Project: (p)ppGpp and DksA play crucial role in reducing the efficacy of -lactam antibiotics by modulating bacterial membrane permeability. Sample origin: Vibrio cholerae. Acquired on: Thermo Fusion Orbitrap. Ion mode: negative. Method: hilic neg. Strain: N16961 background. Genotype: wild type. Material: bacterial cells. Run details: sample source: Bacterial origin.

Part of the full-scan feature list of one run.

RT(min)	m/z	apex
11.22	134.8945	4.6e4
11.22	129.0556	4.2e4
11.25	98.9667	4.8e4
11.25	123.9019	9.6e3
11.28	127.0011	4.0e4
11.28	121.0397	6.9e3
11.28	178.0621	6.0e3
11.28	280.9275	5.2e3
11.30	514.8183	5.0e3
11.33	106.0409	3.2e4
11.33	126.0307	5.7e3
11.33	544.7224	5.1e3
11.33	624.7464	5.1e3
11.36	98.0246	3.0e4
11.36	112.9991	6.4e3
11.36	400.7579	6.2e3
11.36	640.7199	5.1e3
11.42	134.9432	4.6e4
11.42	670.8377	6.2e3
11.42	648.7909	5.4e3
11.42	532.8420	5.0e3
11.45	129.0555	4.3e4
11.45	127.0011	3.4e4
11.45	130.9571	5.6e3
11.45	568.7672	5.2e3
11.48	122.0358	1.1e4
11.48	346.9284	6.5e3
11.48	490.7740	5.2e3
11.51	115.0399	4.8e4
11.51	394.8595	1.4e4
11.51	490.8574	1.2e4
11.51	238.8011	5.0e3
11.54	354.8201	5.5e3
11.54	113.0606	5.0e3
11.57	134.8945	4.5e4
11.57	522.7795	6.0e3
11.57	604.7256	5.2e3
11.63	484.8419	7.5e3
11.66	326.8252	1.3e4
11.66	588.8345	8.8e3
